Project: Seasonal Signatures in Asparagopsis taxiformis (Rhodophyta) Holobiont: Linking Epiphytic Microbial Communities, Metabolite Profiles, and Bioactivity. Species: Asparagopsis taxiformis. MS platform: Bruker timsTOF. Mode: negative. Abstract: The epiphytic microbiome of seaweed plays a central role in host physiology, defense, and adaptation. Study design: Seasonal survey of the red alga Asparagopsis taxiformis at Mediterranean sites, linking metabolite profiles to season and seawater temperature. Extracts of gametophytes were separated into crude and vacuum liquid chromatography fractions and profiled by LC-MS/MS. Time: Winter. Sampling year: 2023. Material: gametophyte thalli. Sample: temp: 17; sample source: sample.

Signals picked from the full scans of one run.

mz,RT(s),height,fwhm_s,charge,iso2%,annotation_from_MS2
369.301,588,1.3e4,7,-,-,
478.354,588,5.9e3,10,-,-,
415.114,593,2.6e4,5,-,-,
473.283,593,9.5e3,7,-,-,
417.323,594,2.6e4,10,1,-,
339.327,594,1.9e4,10,1,-,
403.307,594,9.7e3,6,-,-,
658.278,596,7.3e4,11,1,6,
672.294,596,3.0e4,11,1,-,
757.657,596,6.9e3,7,1,-,
488.258,596,6.5e3,11,1,-,
612.273,596,5.4e3,11,-,-,
648.250,596,3.3e3,9,-,-,
283.265,598,1.9e6,7,1,2,
613.560,598,3.7e4,7,1,14,
581.407,598,1.4e4,5,-,-,
351.252,598,6.0e3,7,-,-,
365.266,598,3.5e3,51,-,-,
341.223,598,3.4e3,7,-,-,
365.343,602,3.2e4,13,1,5,
476.339,602,7.7e3,9,-,-,
309.281,604,2.8e4,7,1,-,
395.390,604,1.4e4,30,-,-,
679.277,604,3.2e3,88,-,-,
686.309,605,3.0e5,17,1,5,
700.325,605,1.1e5,17,1,6,
516.289,605,1.8e4,17,1,-,
640.304,605,1.4e4,15,1,-,
476.276,605,8.0e3,15,1,-,
496.283,605,7.6e3,15,1,-,
556.302,605,6.1e3,15,1,-,
332.297,605,5.0e3,20,-,-,
405.037,605,4.1e3,20,-,-,
676.278,607,1.1e4,22,1,35,
391.022,607,6.4e3,24,-,-,
334.727,607,5.9e3,28,-,-,
332.729,607,5.9e3,24,-,-,
445.369,609,2.5e4,9,1,-,
313.079,609,2.1e4,6,-,-,
165.041,609,9.0e3,7,-,-,
239.061,609,7.3e3,7,-,-,
415.114,609,7.1e3,11,-,-,
625.388,609,6.6e3,7,-,-,
441.263,609,4.7e3,59,-,-,
545.458,611,2.0e4,7,1,-,C35H61O4-
451.294,611,9.8e3,109,-,-,
488.387,611,6.2e3,7,-,-,
396.393,611,3.9e3,33,-,-,
949.611,611,3.7e3,13,-,-,
775.557,615,3.2e3,25,-,-,
112.986,617,2.2e4,125,-,-,
720.295,617,1.2e4,9,1,-,
124.924,617,1.1e4,11,-,-,
126.922,617,1.1e4,11,-,-,
827.554,617,7.1e3,6,1,-,
310.279,617,6.9e3,7,-,-,
328.286,617,5.9e3,11,-,-,
405.287,617,5.6e3,80,-,-,
734.310,617,4.3e3,7,-,-,
311.296,618,1.7e4,9,-,-,
375.294,620,8.7e4,70,1,7,
697.408,620,2.1e4,9,1,-,
699.422,620,8.9e3,7,1,-,
389.310,624,1.4e5,81,1,7,
459.327,624,8.1e3,11,-,-,
329.289,625,9.2e4,51,-,-,
239.060,625,6.8e3,12,1,-,
681.413,627,7.4e3,9,1,17,
216.833,627,5.5e3,103,-,-,
737.403,627,4.7e3,9,-,-,
663.366,629,1.5e4,7,-,-,
297.280,629,1.1e4,9,-,-,
611.490,629,4.2e3,35,1,-,
699.422,631,8.0e3,9,-,-,
625.389,631,4.6e3,9,-,-,
832.325,631,4.3e3,33,1,-,
330.291,633,2.3e4,113,-,-,
625.506,633,6.6e3,31,1,-,
818.309,633,4.3e3,35,1,-,
218.831,633,3.5e3,95,-,-,
323.296,635,3.5e3,15,-,-,
541.012,637,8.9e4,8,1,-,
304.266,637,2.4e4,6,-,-,
668.319,637,2.2e4,9,1,-,
682.335,637,1.1e4,9,1,-,
479.375,637,8.6e3,8,-,-,
417.341,637,8.5e3,39,1,-,
669.413,637,7.3e3,9,1,-,
477.359,637,6.3e3,17,1,-,
465.359,637,5.8e3,8,-,-,
713.405,637,5.4e3,9,-,-,
331.288,637,5.4e3,63,-,-,
648.312,637,4.6e3,21,-,-,
745.512,638,7.6e3,11,1,-,
759.528,638,6.6e3,11,1,-,
679.397,638,4.2e3,11,-,-,
876.488,638,4.1e3,9,-,-,
570.510,640,3.5e3,9,-,-,
623.454,642,6.5e3,6,-,-,
459.328,642,4.4e3,8,-,-,
713.577,642,3.4e3,8,-,-,
695.429,644,1.1e5,9,1,11,
587.340,644,2.6e4,66,1,49,
326.271,644,2.6e4,9,1,-,
830.497,644,8.8e3,8,-,-,
736.290,644,8.4e3,9,1,-,
729.434,644,7.7e3,9,1,37,
611.331,644,7.2e3,69,1,26,
282.281,644,6.3e3,11,-,-,
344.281,644,6.1e3,11,1,-,
726.261,644,5.3e3,9,-,-,
711.423,644,5.0e3,13,1,-,
569.330,644,4.9e3,30,1,44,
419.152,644,3.7e3,57,-,-,
739.592,644,3.4e3,8,-,-,
718.316,646,8.9e5,17,1,6,C37H42F2N7O6-
704.300,646,7.6e5,17,1,5,
312.292,646,2.2e5,17,1,3,
509.363,646,1.4e5,54,1,44,
694.272,646,9.9e4,17,1,36,
677.551,646,4.8e4,44,1,53,
533.353,646,4.6e4,59,1,-,
423.028,646,4.2e4,17,1,-,
653.460,646,1.9e4,38,1,44,
593.375,646,1.8e4,61,-,-,
551.363,646,1.7e4,62,1,22,
409.012,646,1.6e4,17,1,-,
365.165,646,1.3e4,79,1,-,
598.276,646,1.1e4,17,1,-,
578.270,646,5.5e3,17,1,-,
536.409,646,5.4e3,57,-,-,
705.582,646,5.3e3,36,1,40,
638.288,646,4.5e3,17,1,-,
769.549,646,4.3e3,20,1,-,
977.463,646,4.2e3,23,1,53,
721.500,646,3.4e3,33,1,69,
221.067,646,3.4e3,71,-,-,
162.983,648,9.5e3,8,-,-,
963.447,648,5.6e3,21,1,51,
821.647,648,5.2e3,41,1,68,
655.398,648,4.4e3,15,-,-,
172.843,648,3.7e3,69,-,-,
713.439,650,6.1e4,8,1,-,
581.359,650,6.3e3,76,-,-,
771.527,652,9.1e3,11,1,28,
699.424,652,7.5e3,8,-,-,
727.452,652,7.2e3,9,-,-,
785.543,652,6.8e3,13,1,-,
1012.560,652,5.3e3,20,1,-,
681.551,652,3.9e3,56,-,-,
701.542,652,3.8e3,61,-,-,
743.451,652,3.2e3,15,-,-,
966.554,652,3.2e3,20,1,-,
801.574,653,3.2e5,20,1,13,
815.590,653,2.3e5,22,1,14,
336.328,653,1.1e5,8,1,-,
791.545,653,7.1e4,22,1,41,
755.569,653,3.3e4,19,1,14,
239.078,653,2.8e4,88,1,12,
785.671,653,2.5e4,65,1,29,
641.574,653,2.5e4,52,1,21,
535.408,653,1.9e4,64,-,-,
396.349,653,1.6e4,8,-,-,
681.413,653,1.3e4,11,1,17,
693.414,653,9.7e3,11,-,-,
727.419,653,6.2e3,13,1,-,
597.369,653,6.0e3,57,1,-,
729.627,653,4.2e3,58,-,-,
1026.576,653,4.0e3,20,1,-,
595.378,653,4.0e3,69,-,-,
732.332,653,3.6e3,22,-,-,
654.303,655,3.3e4,7,1,-,
484.306,655,2.2e4,7,-,-,
669.412,655,6.6e3,11,1,-,
403.325,655,3.6e3,89,-,-,
835.496,655,3.2e3,31,1,101,
462.360,657,1.3e5,7,1,-,
725.440,657,1.8e4,11,1,-,
165.041,657,1.5e4,5,-,-,
313.079,657,8.5e3,11,-,-,
239.060,657,7.6e3,9,-,-,
318.281,657,3.8e3,7,-,-,
867.531,657,3.2e3,9,-,-,
305.198,659,4.1e4,72,1,-,
380.715,659,1.5e4,45,-,-,
594.377,659,8.6e3,59,-,-,
549.384,659,5.4e3,71,1,-,
657.413,659,4.3e3,7,-,-,
664.491,659,3.9e3,77,-,-,
725.407,659,3.9e3,15,-,-,
621.438,659,3.6e3,9,-,-,
519.391,661,3.6e5,85,1,12,
473.386,661,2.3e5,69,1,11,
533.407,661,1.4e5,59,1,-,
617.483,661,8.0e4,72,1,22,
449.295,661,5.1e4,92,1,-,
707.428,661,4.9e3,7,-,-,
687.579,663,1.3e5,70,1,23,
701.595,663,6.6e4,57,1,23,
579.358,663,3.2e4,76,1,-,
